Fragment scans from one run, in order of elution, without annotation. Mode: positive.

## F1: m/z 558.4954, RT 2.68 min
247.0799/130
263.1187/130
519.4916/521
528.4941/999
529.0197/174
531.0071/165
536.4999/231
537.0162/144
537.5041/194
558.4872/158

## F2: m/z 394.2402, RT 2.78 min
351.1996/72
358.2166/223
359.2297/91
374.2160/64
376.2298/999
377.2331/390
378.2261/133
391.1798/66
392.2201/198
394.2406/727

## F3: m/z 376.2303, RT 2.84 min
164.0658/173
172.0092/128
173.0549/130
208.0927/148
255.9779/134
329.0813/128
358.2176/235
360.2097/130
374.2103/392
376.2292/999

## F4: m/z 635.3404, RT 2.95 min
161.0578/184
235.1400/134
266.1871/165
270.1444/201
412.2215/136
426.2329/199
444.2445/343
445.2555/184
633.3230/186
635.3357/999

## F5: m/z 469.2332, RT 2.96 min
143.0855/200
159.1170/153
194.1008/166
337.2524/273
406.2044/999
412.2839/565
413.2848/370
414.2921/157
430.2961/277
431.2993/206

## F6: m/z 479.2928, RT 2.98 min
163.1222/249
170.1688/168
193.1690/174
203.1495/163
227.1483/174
267.1829/178
360.2412/168
415.2908/354
477.3025/165
479.2929/999

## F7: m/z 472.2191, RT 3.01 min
105.0716/159
140.0592/132
166.0660/140
331.1643/126
342.1167/408
376.2232/173
406.2033/126
469.3082/170
470.2094/150
472.2175/999

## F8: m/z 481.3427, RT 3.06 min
105.0706/69
169.1666/85
227.1526/105
267.1833/99
407.2692/68
445.3229/72
463.3288/435
464.3334/141
479.3230/154
481.3423/999

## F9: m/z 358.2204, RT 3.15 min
105.0712/46
133.0655/56
165.0769/53
171.1192/46
193.0844/48
225.1333/44
326.1906/78
327.1977/61
356.1844/486
358.2193/999

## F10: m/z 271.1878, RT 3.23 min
141.1281/70
170.1531/77
174.0408/78
193.1274/72
205.1728/77
216.1361/72
223.2203/78
225.0737/74
269.1341/106
271.1880/999

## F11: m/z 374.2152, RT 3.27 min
105.0735/59
149.0423/54
166.0675/84
201.1287/47
229.1751/43
353.1403/44
358.2208/326
359.2217/74
372.2687/58
374.2143/999

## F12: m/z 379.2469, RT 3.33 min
105.0716/161
128.0592/155
137.1416/134
194.0855/120
331.2147/109
359.2251/235
360.2350/151
361.2339/180
377.2307/646
379.2470/999

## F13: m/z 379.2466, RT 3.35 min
111.0294/164
129.0734/161
220.1097/181
280.1843/161
288.6866/166
297.1740/204
331.1616/204
360.2264/436
377.2248/643
379.2471/999

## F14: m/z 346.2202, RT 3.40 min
91.0570/35
105.0674/53
106.0716/35
140.0531/80
145.1074/34
152.0547/30
166.0697/35
181.0907/40
260.1534/39
346.2196/999

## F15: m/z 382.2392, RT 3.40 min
183.1204/61
212.0516/58
249.0389/62
305.1749/82
318.2372/186
319.2445/168
363.6904/71
379.2478/82
380.2513/133
382.2377/999

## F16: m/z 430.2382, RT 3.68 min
179.1560/118
233.1965/230
334.1736/80
365.2066/78
366.2429/137
374.7197/81
396.1875/81
400.0260/81
428.1848/149
430.2353/999

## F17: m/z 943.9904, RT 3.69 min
209.0799/115
269.1154/115
301.1206/115
377.2321/110
411.2580/112
644.8262/115
752.6848/121
796.4069/126
855.1188/119
943.9801/999

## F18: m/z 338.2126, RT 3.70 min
173.1335/165
179.1400/105
186.0680/115
201.0739/105
248.1102/125
268.1187/117
274.2149/127
291.1167/133
330.1508/113
338.2124/999

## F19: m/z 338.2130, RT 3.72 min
109.1001/41
181.9830/40
197.1310/44
239.1634/70
268.1270/65
274.2075/88
293.2089/50
299.1656/41
336.2178/112
338.2124/999

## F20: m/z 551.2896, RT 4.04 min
115.9620/69
269.1805/82
270.1887/83
349.1462/97
413.8091/90
498.4980/73
508.9783/68
526.9941/144
529.4933/112
551.2908/999

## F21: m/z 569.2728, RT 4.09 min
183.0263/67
287.1436/66
308.9768/86
360.2599/84
371.1874/70
409.2061/66
474.0390/67
509.2510/66
557.9398/70
569.2745/999

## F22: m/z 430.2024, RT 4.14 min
236.0489/150
283.1678/114
301.1779/270
366.2010/81
384.2156/377
385.2194/60
413.1989/49
427.3328/46
428.1873/46
430.2034/999

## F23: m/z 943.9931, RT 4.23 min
333.2177/82
468.5130/80
533.5818/79
580.4084/80
684.3929/100
798.9707/90
829.4213/87
849.4540/79
851.1023/97
943.9953/999

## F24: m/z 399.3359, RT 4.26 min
203.0909/60
205.1628/59
219.1850/74
300.1604/152
301.1398/65
313.0381/61
367.1060/58
382.2020/57
397.2134/90
399.3370/999

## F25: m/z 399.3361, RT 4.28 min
138.1278/45
179.1549/87
180.1589/24
205.1671/38
219.1836/144
220.1914/51
300.1566/26
319.1581/20
382.1955/33
399.3375/999

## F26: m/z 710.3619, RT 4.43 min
253.1644/34
401.1616/40
498.2104/100
499.2168/38
499.5017/32
605.2526/33
611.2997/57
612.2924/38
613.2800/35
710.3614/999

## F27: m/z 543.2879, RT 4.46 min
105.0696/266
161.0930/128
219.1002/132
241.1061/149
332.2132/128
389.1828/153
480.4742/189
498.4944/304
507.4965/366
543.2853/999

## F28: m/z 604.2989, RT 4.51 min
161.0618/52
162.0671/48
274.1430/56
404.2463/43
483.4233/39
485.0965/39
508.6844/39
520.2002/38
601.3169/54
604.2985/999

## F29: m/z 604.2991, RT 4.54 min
161.0594/329
196.0844/100
235.1512/147
274.1418/211
275.1494/103
376.8611/92
405.2410/92
426.2361/145
446.2188/98
604.2947/999

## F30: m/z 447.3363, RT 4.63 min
105.0699/105
187.1338/71
227.1604/84
267.1856/105
268.1842/101
321.1932/73
329.2547/80
350.2179/69
394.1919/84
447.3351/999

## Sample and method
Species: Cyanobacteria
Mass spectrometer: maXis
Preparation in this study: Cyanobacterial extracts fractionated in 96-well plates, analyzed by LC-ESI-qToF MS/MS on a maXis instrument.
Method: LC-ESI-qToF MS/MS, maXis
Project: Cyanobacteria
Accession: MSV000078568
